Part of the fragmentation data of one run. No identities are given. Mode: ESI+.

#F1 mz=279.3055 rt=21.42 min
VS (>60%): 219.1058
S (25-60%): 149.1261
M (5-25%): 205.0631, 201.0725, 223.1481, 167.0543
W (<5%): 161.1172, 243.2443

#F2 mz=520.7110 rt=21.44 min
VS (>60%): 502.4228
S (25-60%): 184.1413
M (5-25%): 503.4111

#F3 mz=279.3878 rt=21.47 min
VS (>60%): 219.1178, 149.1362
S (25-60%): 205.1659
M (5-25%): 201.1193, 244.2423
W (<5%): 255.8982, 233.1482, 191.0220, 194.1483, 262.9924

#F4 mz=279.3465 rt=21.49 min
VS (>60%): 219.1350
S (25-60%): 149.1213
M (5-25%): 205.1071, 201.1548
W (<5%): 223.1328, 177.1169, 261.0632

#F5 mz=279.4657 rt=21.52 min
VS (>60%): 219.1599
S (25-60%): 149.1113, 201.1418
M (5-25%): 205.0616
W (<5%): 223.1395, 237.2731

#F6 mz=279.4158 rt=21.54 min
VS (>60%): 219.1550
S (25-60%): 149.1192
M (5-25%): 205.0725, 261.2140, 201.2250

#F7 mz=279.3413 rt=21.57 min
VS (>60%): 219.1498
S (25-60%): 149.1360
M (5-25%): 205.0087, 201.1810, 205.2229, 233.1171
W (<5%): 223.2106, 167.0856

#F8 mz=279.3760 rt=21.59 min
VS (>60%): 219.1523
S (25-60%): 149.1242
M (5-25%): 205.1638, 201.1051
W (<5%): 204.8470, 173.0437

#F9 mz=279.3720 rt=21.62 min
VS (>60%): 219.0936, 149.1342
M (5-25%): 205.1406, 201.0856, 204.8717

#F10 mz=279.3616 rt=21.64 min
VS (>60%): 219.0989
S (25-60%): 149.1236, 201.1946
M (5-25%): 205.1954, 261.1986, 268.1483, 215.2108, 260.3046
W (<5%): 167.1165

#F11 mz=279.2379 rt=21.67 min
VS (>60%): 219.1035, 149.1172
S (25-60%): 205.0977
M (5-25%): 201.0956, 243.3044
W (<5%): 255.8983, 223.1715, 151.1168, 224.9608

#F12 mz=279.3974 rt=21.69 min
VS (>60%): 219.1082
S (25-60%): 149.1210
M (5-25%): 205.1591, 201.0873
W (<5%): 141.1792

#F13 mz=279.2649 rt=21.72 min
VS (>60%): 219.1228, 149.1296
S (25-60%): 205.1115
M (5-25%): 201.1920, 204.7829, 172.2110, 220.2424
W (<5%): 181.0855

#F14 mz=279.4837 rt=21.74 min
VS (>60%): 219.1145
S (25-60%): 149.1476
M (5-25%): 201.1009, 205.0956, 202.1171
W (<5%): 233.2356

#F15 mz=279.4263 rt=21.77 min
VS (>60%): 219.1245
S (25-60%): 149.1331, 205.1484
M (5-25%): 201.1254, 204.8191

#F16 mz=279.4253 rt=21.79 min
VS (>60%): 219.1237
S (25-60%): 149.1372, 201.1358
M (5-25%): 205.0621
W (<5%): 190.9673, 261.2108, 233.2106

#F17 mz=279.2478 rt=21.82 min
VS (>60%): 219.1648
S (25-60%): 149.1575
M (5-25%): 205.1279, 201.1540
W (<5%): 194.0546

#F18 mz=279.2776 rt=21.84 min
VS (>60%): 219.1147
S (25-60%): 149.1097, 205.1390
M (5-25%): 201.0646, 139.1795, 255.0235, 183.2106, 154.1484
W (<5%): 204.8368, 191.0860, 173.2101, 177.0547

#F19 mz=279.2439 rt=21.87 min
VS (>60%): 219.1400, 149.1321
M (5-25%): 205.1683, 201.1311
W (<5%): 203.9639, 204.7764, 233.1479

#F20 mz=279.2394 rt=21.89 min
VS (>60%): 219.1518
S (25-60%): 149.1628
M (5-25%): 201.1293, 205.1016
W (<5%): 205.2436

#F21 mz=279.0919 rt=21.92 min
VS (>60%): 219.0896, 149.1256
S (25-60%): 205.0837
M (5-25%): 201.0993
W (<5%): 164.8983, 191.1023

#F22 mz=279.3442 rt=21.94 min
VS (>60%): 219.1638
S (25-60%): 149.0874, 205.0802
M (5-25%): 261.2885, 201.0773, 260.3044
W (<5%): 167.0855, 217.2419, 237.9921, 233.1483

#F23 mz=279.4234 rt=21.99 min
VS (>60%): 219.1294
S (25-60%): 149.1169, 205.1384
M (5-25%): 201.1127, 261.2258
W (<5%): 233.0639, 204.1190, 222.2733, 220.1793

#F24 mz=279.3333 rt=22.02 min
VS (>60%): 219.1297, 149.1156
S (25-60%): 205.1432
M (5-25%): 261.3046
W (<5%): 201.0955, 177.1167, 221.1515, 189.1483, 191.0199

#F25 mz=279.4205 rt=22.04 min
VS (>60%): 219.1479, 149.1473
S (25-60%): 205.1611
M (5-25%): 201.1046, 220.1171, 216.1480
W (<5%): 143.0232, 223.0543

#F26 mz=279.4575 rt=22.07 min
VS (>60%): 219.1173
S (25-60%): 149.1075
M (5-25%): 205.1595, 201.1065, 204.8259
W (<5%): 270.1795

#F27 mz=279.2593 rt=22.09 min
VS (>60%): 219.1312, 149.1056
S (25-60%): 205.0729
M (5-25%): 201.1345
W (<5%): 273.9605

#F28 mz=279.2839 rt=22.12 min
VS (>60%): 219.1391
S (25-60%): 149.1543, 205.1380
M (5-25%): 200.9256, 201.1618
W (<5%): 223.2433

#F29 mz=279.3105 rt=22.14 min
VS (>60%): 219.1451
S (25-60%): 149.1165, 205.1413
M (5-25%): 201.1653, 191.0234
W (<5%): 260.8671, 215.1481, 264.0546

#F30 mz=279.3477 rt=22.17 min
VS (>60%): 219.1314, 149.1361
S (25-60%): 205.1357
M (5-25%): 201.0967
W (<5%): 191.1822, 223.2104

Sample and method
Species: Chlosyne lacinia
Study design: Plant-insect interaction between Tithonia diversifolia and the butterfly Chlosyne lacinia was profiled by untargeted LC-MS/MS. Extracts of plant leaves and of insect feces, larvae, pupae, butterflies and eggs were compared to follow how plant metabolites are processed.
Preparation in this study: Freeze-dried samples extracted with MeOH:H2O 7:3 with hydrocortisone internal standard; C18 column, water/acetonitrile with 0.1% formic acid gradient; Bruker amaZon SL ion trap, positive mode.
Method: positive mode, ion trap
Extract: methanol:water 7:3
Title: C.lacinia e T. diversifolia
Keywords: LC-MS, Chlosyne lacinia, Tithonia diversifolia
